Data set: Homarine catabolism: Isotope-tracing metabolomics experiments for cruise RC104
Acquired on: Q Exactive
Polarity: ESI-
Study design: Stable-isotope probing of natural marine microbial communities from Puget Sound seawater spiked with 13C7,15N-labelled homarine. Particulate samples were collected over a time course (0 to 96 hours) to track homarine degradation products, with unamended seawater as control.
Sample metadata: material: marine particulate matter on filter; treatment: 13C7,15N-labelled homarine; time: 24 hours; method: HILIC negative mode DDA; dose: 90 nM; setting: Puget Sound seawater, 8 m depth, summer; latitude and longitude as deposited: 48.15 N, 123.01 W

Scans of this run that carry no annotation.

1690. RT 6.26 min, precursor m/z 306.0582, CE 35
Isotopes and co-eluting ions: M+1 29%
61.9872|10000,66.9052|360,72.9350|325,72.9627|345,100.0425|1239,117.0771|355,137.8888|392,184.0531|1307,220.0767|705,220.0890|1033,220.9358|729

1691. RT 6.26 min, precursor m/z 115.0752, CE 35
50.9329|395,59.0127|1155,66.9556|440,71.0128|1056,71.0491|1165,72.9029|406,73.0396|713,115.0755|10000

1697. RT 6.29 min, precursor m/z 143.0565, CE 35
72.9842|6043,86.0633|5734,99.0663|5562,99.9246|10000,105.0524|5693,118.0986|5774,125.9897|5063

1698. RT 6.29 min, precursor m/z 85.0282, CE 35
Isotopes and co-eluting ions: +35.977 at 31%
66.0831|643,68.9551|2439,85.0283|10000

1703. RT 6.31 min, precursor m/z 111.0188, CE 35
59.6454|458,61.3978|467,68.7890|422,76.3238|396,81.7199|391,82.7548|397,109.0939|403,111.0189|10000

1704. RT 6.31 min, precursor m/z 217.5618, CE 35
59.0026|3015,69.9064|3369,72.9802|3254,88.0392|10000,126.9043|3997,146.0813|3704,215.9696|3550

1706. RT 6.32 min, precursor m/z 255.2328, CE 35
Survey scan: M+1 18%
218.0188|76,255.2330|10000

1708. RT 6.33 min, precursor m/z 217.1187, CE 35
56.9879|8257,72.9085|8949,145.0117|9933,149.1166|7837,185.7881|10000

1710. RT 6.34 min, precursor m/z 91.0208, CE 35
50.0025|3638,55.0560|524,59.0127|1933,59.9661|1599,64.0181|596,74.9896|10000,75.9611|1485,91.0209|4952

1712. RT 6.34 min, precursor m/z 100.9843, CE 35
50.0755|1636,56.9947|10000,58.0287|3203,60.9920|5393,61.9765|1835,61.9849|1774,61.9871|2140,84.9501|2239

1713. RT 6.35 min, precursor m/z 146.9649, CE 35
61.9872|10000

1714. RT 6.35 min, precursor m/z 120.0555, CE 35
61.9873|793,63.9675|430,75.9631|472,103.9189|641,120.0556|10000

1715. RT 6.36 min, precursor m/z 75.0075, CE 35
51.0031|319,59.9661|1693,64.6472|327,72.8619|365,72.9696|412,75.0076|10000

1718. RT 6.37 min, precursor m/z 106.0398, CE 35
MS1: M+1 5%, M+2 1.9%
59.9953|609,64.0181|988,65.0133|1425,79.0289|103,106.0399|10000

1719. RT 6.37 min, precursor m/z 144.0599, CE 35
54.9665|2414,67.0958|2241,86.0632|2885,97.8636|2280,99.0666|6644,99.9246|10000,118.0397|3152,118.1349|2016

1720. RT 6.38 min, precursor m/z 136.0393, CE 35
59.9320|5552,59.9805|6255,61.0361|6152,64.9691|6006,67.0287|5508,118.0398|7217,136.0394|10000

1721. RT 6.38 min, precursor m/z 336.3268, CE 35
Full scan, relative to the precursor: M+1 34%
58.0286|486,58.9375|284,61.9872|256,131.1419|271,218.2654|1093,259.8632|251,336.3274|10000

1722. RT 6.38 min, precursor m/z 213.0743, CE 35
63.9612|939,64.9690|2029,65.9684|179,66.9648|68,92.0494|249,93.0527|323,136.0428|245,137.0465|158,141.0005|338,142.0042|429,146.0965|106,147.0999|704,148.1124|110,149.1155|1116,156.0116|142,157.0152|201,213.0780|10000

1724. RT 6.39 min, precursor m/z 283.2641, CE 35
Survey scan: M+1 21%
283.2644|10000

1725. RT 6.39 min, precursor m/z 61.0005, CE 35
60.9919|10000

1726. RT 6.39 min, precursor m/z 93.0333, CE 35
65.0133|131,65.0384|176,65.9974|128,66.0337|71,69.9645|52,73.0103|327,73.1057|68,74.9896|218,93.0334|10000

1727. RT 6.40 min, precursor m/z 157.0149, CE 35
65.0132|193,78.9721|398,79.9561|149,79.9800|637,90.9702|2444,92.0494|1595,93.0527|5508,93.9593|130,113.0597|240,115.0289|213,130.0400|703,134.9722|112,157.0152|10000

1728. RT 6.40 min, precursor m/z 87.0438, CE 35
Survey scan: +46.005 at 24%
52.2257|322,72.8671|456,83.1382|309,87.0440|10000

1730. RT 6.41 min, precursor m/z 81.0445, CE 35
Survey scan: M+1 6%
50.9689|51,62.0636|53,64.0181|555,65.0133|1747,81.0446|10000

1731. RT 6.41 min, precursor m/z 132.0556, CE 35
58.9871|775,65.0134|822,67.0290|7363,77.0133|816,81.0446|1923,91.0289|10000,93.0002|1396,105.0446|2546,132.0557|8022

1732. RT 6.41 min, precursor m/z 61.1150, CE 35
60.9919|10000

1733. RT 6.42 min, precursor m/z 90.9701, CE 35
50.0024|2205,59.0127|1213,59.9662|1115,64.0181|771,67.0064|434,69.8842|484,69.9347|518,72.9583|396,74.8989|445,74.9896|7821,75.9611|1427,90.9702|10000

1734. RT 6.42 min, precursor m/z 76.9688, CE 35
59.9661|381,59.9841|212,76.9688|10000

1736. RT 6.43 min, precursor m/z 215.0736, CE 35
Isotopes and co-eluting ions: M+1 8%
56.8895|53,64.9691|66,65.9570|978,66.9649|2305,73.0089|59,73.0392|52,92.0494|321,93.0528|362,114.9352|113,125.8992|54,138.0384|242,139.0420|171,142.9963|377,143.9998|583,144.0081|512,147.0999|958,149.1155|1368,158.0076|188,159.0111|287,171.0198|145,172.0031|75,176.0326|61,193.1052|61,215.0737|10000

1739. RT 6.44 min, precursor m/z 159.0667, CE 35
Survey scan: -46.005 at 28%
51.0504|381,57.9108|420,61.9872|5649,65.0133|1462,72.9877|490,78.9177|10000,79.8941|475,86.0846|396,91.0288|493,93.0527|1449,93.0560|379,97.0647|476,106.0399|696,113.0597|476,113.0959|1109,115.0753|1643,118.0399|909,118.9410|955,126.0974|386,132.0558|1449,159.0665|3267

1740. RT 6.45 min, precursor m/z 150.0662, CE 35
65.0133|1750,67.0290|10000,81.0446|3455,91.0291|3992,105.9233|1963,108.0556|6924,109.0396|7168,129.1366|1422,150.0663|3743

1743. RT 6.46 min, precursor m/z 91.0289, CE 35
50.0025|2471,59.0126|1041,59.9660|770,64.0179|359,73.0272|379,74.9896|6299,75.9610|1057,91.0290|10000

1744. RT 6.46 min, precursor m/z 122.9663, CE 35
56.9945|6363,58.0287|2716,60.9920|4134,64.0182|2124,64.0476|2065,65.0131|2699,81.0446|10000,82.0284|3403,82.9026|1951,95.0124|2342

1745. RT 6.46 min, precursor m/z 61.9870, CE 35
61.9872|10000,61.9952|1665

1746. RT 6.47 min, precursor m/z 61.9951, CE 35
61.9872|10000,61.9952|1682

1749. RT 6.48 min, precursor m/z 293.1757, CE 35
61.9872|1172,71.0127|668,79.9561|271,96.9588|285,146.9652|605,192.1153|283,220.1466|4204,221.1544|10000,229.0574|229,236.1053|7954,293.1776|2151

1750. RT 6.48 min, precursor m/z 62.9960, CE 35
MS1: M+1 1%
60.9919|53,62.9962|10000

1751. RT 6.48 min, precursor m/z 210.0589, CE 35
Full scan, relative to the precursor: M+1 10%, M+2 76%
63.9613|1219,64.9691|1804,92.0494|869,92.1249|151,141.0006|7339,142.0472|147,146.0969|167,156.0117|6562,183.0666|308,210.0591|10000

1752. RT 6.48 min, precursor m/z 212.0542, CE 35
63.9613|4430,64.9691|10000,92.0494|2835,93.0335|384,134.0271|372,136.0429|1965,141.0007|4047,146.0967|3996,148.1123|5717,156.0117|1882

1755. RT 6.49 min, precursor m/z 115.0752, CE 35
59.0126|1278,71.0127|974,71.0491|998,71.9652|399,73.0396|881,97.9304|475,115.0753|10000
